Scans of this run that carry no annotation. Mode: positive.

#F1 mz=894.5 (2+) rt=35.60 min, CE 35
25-100%: 743.0,725.1,581.3,567.1,423.4 | 5-25%: 761.1,744.0,742.2,726.2,599.3,585.1,582.4,568.1,549.1,441.3,424.4,405.4 | 0-5%: 760.5,365.3

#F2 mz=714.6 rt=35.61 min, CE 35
25-100%: 696.4 | 5-25%: 573.5,534.4 | 0-5%: 574.6

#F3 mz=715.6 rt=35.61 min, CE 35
25-100%: 697.4,696.3 | 5-25%: 574.6,573.5,534.4 | 0-5%: 575.6,552.1,535.6

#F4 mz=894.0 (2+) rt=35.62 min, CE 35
25-100%: 743.0,725.1,581.4,567.0,423.4 | 5-25%: 760.9,742.3,599.4,585.1,566.4,549.1,441.3,405.4 | 0-5%: 725.9,424.3,365.4

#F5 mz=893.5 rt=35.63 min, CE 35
25-100%: 743.1,725.1,581.5,567.1,423.3 | 5-25%: 760.9,742.5,599.3,585.1,580.9,566.5,549.1,441.1,405.4,365.4

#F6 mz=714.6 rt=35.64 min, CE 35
25-100%: 696.4 | 5-25%: 573.5,534.4 | 0-5%: 574.6,516.5

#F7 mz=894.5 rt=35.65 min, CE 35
25-100%: 743.1,725.2,581.4,567.1,423.4 | 5-25%: 760.9,742.4,726.2,599.4,584.9,582.4,568.2,566.4,549.2,441.3,424.4,405.3 | 0-5%: 744.2,365.4

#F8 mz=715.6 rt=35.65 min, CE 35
25-100%: 697.4,696.4 | 5-25%: 574.5,573.5,534.4 | 0-5%: 575.5,552.1,535.5

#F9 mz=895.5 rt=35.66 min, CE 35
25-100%: 744.1,743.1,726.2,725.2,582.5,581.4,568.1,567.0,424.4,423.4 | 5-25%: 761.9,760.8,742.3,727.2,600.3,599.2,586.3,584.9,583.5,549.1,441.3,425.4,406.4,405.4 | 0-5%: 745.1,585.6,569.1,550.1

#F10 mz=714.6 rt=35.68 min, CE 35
25-100%: 696.4 | 5-25%: 573.5,534.4 | 0-5%: 574.6

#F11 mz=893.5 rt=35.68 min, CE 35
25-100%: 743.0,725.3,581.4,567.1,423.4 | 5-25%: 760.8,724.6,599.4,584.6,549.2,441.3,405.5,365.5 | 0-5%: 585.3

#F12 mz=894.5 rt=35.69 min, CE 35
25-100%: 743.0,726.2,725.2,582.4,581.4,567.0,423.4 | 5-25%: 760.8,744.1,742.4,724.6,599.2,585.0,568.1,441.2,424.5,405.5 | 0-5%: 585.8,549.0,406.4,365.4

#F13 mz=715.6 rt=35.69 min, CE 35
25-100%: 697.5,696.4 | 5-25%: 574.5,573.5,535.5,534.4 | 0-5%: 575.6,552.1

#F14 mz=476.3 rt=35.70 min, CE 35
25-100%: 458.2,335.3 | 5-25%: 459.3,415.3,336.4,261.3

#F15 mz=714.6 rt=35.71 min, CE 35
25-100%: 696.4 | 5-25%: 574.6,573.5,534.4

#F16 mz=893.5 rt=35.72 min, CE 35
25-100%: 743.0,725.2,581.5,567.1,423.4 | 5-25%: 761.2,599.4,584.9,580.9,549.2,441.2,405.5,365.3 | 0-5%: 802.3

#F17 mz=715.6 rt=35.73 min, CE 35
25-100%: 697.4,696.4 | 5-25%: 574.5,573.5,534.5 | 0-5%: 575.6,552.2,535.5

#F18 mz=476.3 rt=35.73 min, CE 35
25-100%: 458.3,335.3 | 5-25%: 459.3,415.2,336.3 | 0-5%: 261.4

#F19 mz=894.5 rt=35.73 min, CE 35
25-100%: 743.0,725.2,581.4,567.0,423.4 | 5-25%: 760.8,744.0,742.4,726.3,599.2,585.1,584.5,582.5,580.8,568.2,549.2,424.5,422.7,405.5 | 0-5%: 699.2,617.1,441.4

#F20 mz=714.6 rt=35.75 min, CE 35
25-100%: 696.4 | 5-25%: 574.5,573.5,534.5

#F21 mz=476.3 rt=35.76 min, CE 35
25-100%: 458.3,335.3 | 5-25%: 459.3,415.3,336.4 | 0-5%: 261.2

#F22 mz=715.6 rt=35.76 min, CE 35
25-100%: 697.4,696.4 | 5-25%: 575.6,574.6,573.5,535.4,534.4 | 0-5%: 552.2

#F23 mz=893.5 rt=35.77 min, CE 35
25-100%: 742.9,725.2,581.4,567.1,423.5,405.5 | 5-25%: 761.2,760.3,599.6,598.9,584.8,571.0,549.1 | 0-5%: 747.0,743.7,726.2,663.4,441.4,395.2,365.6,350.9,335.3,283.5,281.6

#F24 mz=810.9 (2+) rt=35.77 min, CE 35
25-100%: 736.7,680.5,679.8 | 5-25%: 1222.6,1221.6,1165.5,1164.5,1066.5,1065.5,793.7,788.1,737.6,723.1,722.4,666.2 | 0-5%: 1223.7,1166.6,994.6,792.9,789.0,728.0,681.5,667.0

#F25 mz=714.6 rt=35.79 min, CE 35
25-100%: 696.4 | 5-25%: 574.4,573.5,534.4

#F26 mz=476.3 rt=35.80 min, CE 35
25-100%: 458.2,335.3 | 5-25%: 459.2,415.2,336.4 | 0-5%: 261.3

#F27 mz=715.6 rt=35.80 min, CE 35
25-100%: 697.4,696.4 | 5-25%: 574.5,573.5,534.4 | 0-5%: 575.5,552.1,535.4

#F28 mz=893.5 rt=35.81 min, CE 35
25-100%: 742.7,725.2,581.4,423.4 | 5-25%: 830.3,761.2,743.6,599.2,585.0,567.2,566.5,441.3,422.8,405.5,365.3 | 0-5%: 802.3,647.4,569.1,549.2,417.7,408.5,363.4,321.5,269.4

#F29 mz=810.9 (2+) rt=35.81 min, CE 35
25-100%: 736.7,680.1 | 5-25%: 1221.7,1166.7,1165.6,1164.6,1065.5,994.6,793.7,788.2,737.6,727.5,723.2,722.4,680.9,666.2 | 0-5%: 1222.7,1066.6,793.0,728.3

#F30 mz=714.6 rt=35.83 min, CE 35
25-100%: 696.4 | 5-25%: 574.5,573.5,534.5

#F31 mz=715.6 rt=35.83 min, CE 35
25-100%: 697.4,696.4 | 5-25%: 574.6,573.5,552.1,534.4 | 0-5%: 575.5,535.5

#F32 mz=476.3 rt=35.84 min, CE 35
25-100%: 458.2,335.4 | 5-25%: 459.4,415.3,336.4 | 0-5%: 261.3

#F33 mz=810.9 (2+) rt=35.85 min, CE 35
25-100%: 1164.6,788.2,737.1,736.4,722.7,680.1 | 5-25%: 1223.6,1222.7,1221.6,1166.7,1165.6,1066.5,1065.6,994.5,794.2,793.3,789.2,738.1,727.8,724.1,723.4,681.1,666.7,665.8,308.3 | 0-5%: 1067.6,682.1,439.4

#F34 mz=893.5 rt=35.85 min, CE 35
25-100%: 725.3,581.4,566.9,423.5 | 5-25%: 808.5,802.6,800.2,743.2,699.2,602.5,599.5,584.6,535.4,440.9,412.2,407.4,405.6 | 0-5%: 859.9,720.6,585.3,567.6,538.6,433.7,403.2,390.9,365.2,303.3,292.1

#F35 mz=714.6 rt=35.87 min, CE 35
25-100%: 696.4 | 5-25%: 574.6,573.5,534.4

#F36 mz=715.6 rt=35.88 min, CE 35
25-100%: 697.4,696.4 | 5-25%: 574.5,573.5,535.5,534.4 | 0-5%: 575.6,552.2

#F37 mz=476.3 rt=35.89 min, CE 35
25-100%: 458.3,335.3 | 5-25%: 459.2,415.3,336.4,261.3 | 0-5%: 243.4

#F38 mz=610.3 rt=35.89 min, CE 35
25-100%: 448.2,397.3 | 5-25%: 578.3,577.3,449.3,436.3,398.3,396.4,395.3,368.2,365.3,236.2,195.1 | 0-5%: 592.3,591.3,590.2,450.3,437.3,399.3,366.3,348.3

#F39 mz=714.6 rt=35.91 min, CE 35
25-100%: 696.4 | 5-25%: 574.5,573.5,534.5

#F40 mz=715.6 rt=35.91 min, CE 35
25-100%: 697.5,696.4 | 5-25%: 574.5,573.5,534.5 | 0-5%: 575.7,552.2,535.5

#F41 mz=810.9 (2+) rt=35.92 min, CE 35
25-100%: 1164.6,788.2,737.0,736.4,680.6,679.9,666.1 | 5-25%: 1222.6,1221.5,1166.7,1165.6,1066.6,1065.5,994.6,793.8,738.0,728.1,727.4,723.3,722.4,681.7 | 0-5%: 995.5,793.0,789.9,789.1,714.1,667.2,308.2

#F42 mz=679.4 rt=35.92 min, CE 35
25-100%: 661.3,499.3,355.2,337.4,263.2 | 5-25%: 643.2,631.4,623.8,607.4,567.4,547.6,531.3,517.2,481.5,463.2,379.4,361.3,245.3 | 0-5%: 516.2,447.6,407.5,391.3,371.4,281.3,235.3

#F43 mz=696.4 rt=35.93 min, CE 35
25-100%: 661.2,516.7,499.4,355.3,337.4,262.3 | 5-25%: 598.6,597.6,534.4,518.5,516.0,263.3,245.3 | 0-5%: 504.4,481.4

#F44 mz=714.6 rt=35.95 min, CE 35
25-100%: 696.4 | 5-25%: 574.5,573.5,534.5

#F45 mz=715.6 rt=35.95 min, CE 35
25-100%: 697.4,696.5 | 5-25%: 574.5,573.5,535.4,534.4 | 0-5%: 575.5,552.2

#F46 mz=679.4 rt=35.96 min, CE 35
25-100%: 661.4,499.3,355.1,337.3,263.3 | 5-25%: 660.7,643.9,641.2,631.1,623.3,596.3,581.4,561.4,503.4,481.4,339.0,245.3 | 0-5%: 666.9,624.1,567.4,536.3,535.2,516.4,399.4,396.5,327.2,295.5,293.0

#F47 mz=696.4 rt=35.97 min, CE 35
25-100%: 661.4,516.7,499.3,355.2,337.4,262.3 | 5-25%: 597.6,534.5,518.5,263.3,245.2 | 0-5%: 598.4,517.7,515.9

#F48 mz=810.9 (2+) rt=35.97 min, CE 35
25-100%: 736.7,680.6,679.8 | 5-25%: 1222.6,1221.6,1165.6,1164.6,1065.6,793.5,792.9,788.1,737.7,722.6,667.2,666.5,665.9 | 0-5%: 1166.7,1066.6,994.4,794.2,789.1,736.0,727.7,723.5,681.6

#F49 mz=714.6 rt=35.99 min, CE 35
25-100%: 696.4 | 5-25%: 574.6,573.5,534.4

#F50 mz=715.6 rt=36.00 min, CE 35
25-100%: 697.4,696.4 | 5-25%: 574.5,573.5,535.5,534.5 | 0-5%: 575.6,552.1

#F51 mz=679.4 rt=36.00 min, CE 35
25-100%: 661.3,499.3,355.3,337.4,263.3,245.5 | 5-25%: 660.7,657.5,624.5,621.4,580.3,567.8,566.9,558.8,535.4,531.8,516.9,481.7,463.4,389.3,225.2 | 0-5%: 641.2,629.3,623.6,581.4,521.5,447.5,227.0

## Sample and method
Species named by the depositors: Glycine max
MS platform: LTQ-FT (Thermo Fisher Scientific)
Sample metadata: tissue: green seed; organism: Glycine max; cultivar: Koitozairai
Title: Comparison of seed metabolites among soybean varieties
